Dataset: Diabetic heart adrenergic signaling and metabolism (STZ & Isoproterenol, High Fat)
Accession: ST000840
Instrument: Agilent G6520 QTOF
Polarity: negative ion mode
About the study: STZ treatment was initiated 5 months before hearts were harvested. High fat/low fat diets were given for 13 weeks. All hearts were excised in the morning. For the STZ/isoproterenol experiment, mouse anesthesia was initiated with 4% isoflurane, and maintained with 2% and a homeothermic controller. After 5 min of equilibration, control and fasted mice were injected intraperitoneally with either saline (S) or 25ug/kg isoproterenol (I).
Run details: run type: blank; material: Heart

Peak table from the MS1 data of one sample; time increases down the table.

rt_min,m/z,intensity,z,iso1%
33.62,171.139,7.2e2,-,-
33.64,130.992,6.1e2,-,-
33.64,423.227,6.0e2,-,-
33.65,754.609,6.3e2,-,-
33.65,600.241,5.4e2,-,-
33.69,259.923,8.3e2,-,-
33.69,272.882,7.1e2,-,-
33.69,130.087,5.3e2,-,-
33.70,332.270,8.1e2,-,-
33.70,325.183,7.9e2,-,-
33.70,480.970,6.0e2,-,-
33.70,214.915,5.4e2,-,-
33.72,176.898,9.0e2,-,-
33.74,171.136,6.5e2,-,-
33.75,141.019,8.5e2,-,-
33.75,281.248,5.8e2,-,-
33.77,599.237,7.5e2,1,54
33.77,314.907,6.4e2,-,-
33.79,227.200,7.7e2,-,-
33.79,325.031,7.3e2,-,-
33.79,233.925,5.5e2,-,-
33.80,196.907,6.3e2,-,-
33.80,293.178,5.8e2,-,-
33.80,581.958,5.6e2,-,-
33.80,230.916,5.5e2,-,-
33.82,318.882,6.0e2,-,-
33.84,966.000,1.1e3,1,35
33.84,177.040,6.9e2,-,-
33.84,234.924,5.7e2,-,-
33.87,336.899,9.8e2,-,-
33.87,195.907,6.5e2,-,-
33.89,465.129,9.9e2,-,-
33.92,210.932,6.5e2,-,-
33.94,141.017,8.3e2,-,-
33.95,259.920,9.2e2,-,-
33.95,120.037,7.7e2,-,-
33.97,247.047,1.3e3,-,-
33.97,288.909,7.5e2,-,-
33.97,180.991,5.4e2,-,-
33.99,230.985,6.8e2,-,-
33.99,726.525,6.8e2,-,-
33.99,157.122,6.2e2,-,-
34.04,701.519,8.0e2,-,-
34.04,176.984,6.9e2,-,-
34.04,256.239,6.1e2,-,-
34.04,249.033,5.9e2,-,-
34.04,174.952,5.4e2,-,-
34.07,367.244,7.1e2,-,-
34.09,177.041,8.4e2,-,-
34.09,423.234,6.1e2,-,-
34.10,442.133,7.1e2,-,-
34.12,171.137,5.5e2,-,-
34.14,442.136,9.2e2,-,-
34.14,754.603,6.5e2,-,-
34.14,637.210,6.0e2,-,-
34.15,138.942,6.3e2,-,-
34.17,318.880,6.2e2,-,-
34.17,280.984,5.7e2,-,-
34.19,291.087,1.0e3,-,-
34.19,120.036,7.5e2,-,-
34.19,302.927,5.6e2,-,-
34.19,423.225,5.5e2,-,-
34.19,1015.983,5.4e2,-,-
34.20,196.906,5.4e2,-,-
34.22,465.132,8.1e2,-,-
34.22,325.187,6.6e2,-,-
34.22,233.923,6.3e2,-,-
34.22,174.059,6.2e2,-,-
34.24,288.913,5.4e2,-,-
34.25,332.271,9.4e2,-,-
34.25,271.100,9.1e2,-,-
34.25,599.233,8.0e2,-,-
34.27,263.009,7.7e2,-,-
34.27,272.885,6.9e2,-,-
34.27,345.089,5.9e2,-,-
34.27,318.145,5.5e2,-,-
34.30,336.899,8.6e2,-,-
34.32,177.043,9.2e2,-,-
34.32,157.123,5.7e2,-,-
34.32,180.990,5.6e2,-,-
34.32,852.666,5.4e2,-,-
34.33,256.237,7.4e2,-,-
34.33,430.974,6.4e2,-,-
34.35,141.017,8.2e2,-,-
34.35,325.032,8.0e2,-,-
34.35,330.974,7.2e2,-,-
34.37,116.963,1.3e3,-,-
34.38,176.902,8.4e2,-,-
34.38,466.129,5.8e2,-,-
34.40,259.922,8.9e2,-,-
34.42,162.840,7.8e2,-,-
34.42,260.922,6.2e2,-,-
34.43,285.099,1.1e3,-,-
34.43,392.296,7.8e2,-,-
34.45,1010.004,7.7e2,-,-
34.45,852.654,5.6e2,-,-
34.47,196.903,6.8e2,-,-
34.47,389.309,6.7e2,-,-
34.47,202.056,5.4e2,-,-
34.48,234.999,5.4e2,-,-
34.50,286.910,1.1e3,-,-
34.50,263.009,7.3e2,-,-
34.50,195.811,6.5e2,-,-
34.53,160.843,5.9e2,-,-
34.55,120.036,6.4e2,-,-
34.55,1015.996,5.5e2,-,-
34.57,171.136,6.5e2,-,-
34.58,754.607,5.8e2,-,-
34.60,325.028,8.8e2,-,-
34.60,272.882,6.7e2,-,-
34.60,280.984,6.6e2,-,-
34.60,210.931,6.2e2,-,-
34.60,325.187,5.5e2,-,-
34.62,984.989,5.5e2,-,-
34.63,176.898,8.3e2,-,-
34.63,330.917,6.3e2,-,-
34.65,241.216,5.8e2,-,-
34.67,289.063,9.8e2,-,-
34.67,599.231,6.0e2,-,-
34.68,265.151,9.6e2,-,-
34.70,247.045,1.1e3,-,-
34.70,443.137,1.0e3,-,-
34.72,256.236,7.4e2,-,-
34.72,195.906,6.2e2,-,-
34.73,289.059,1.2e3,-,-
34.73,249.039,5.8e2,-,-
34.78,259.925,6.7e2,-,-
34.80,263.005,8.3e2,-,-
34.82,275.108,9.4e2,-,-
34.82,259.920,7.4e2,-,-
34.82,345.089,6.7e2,-,-
34.90,271.097,6.9e2,-,-
34.95,389.312,6.0e2,-,-
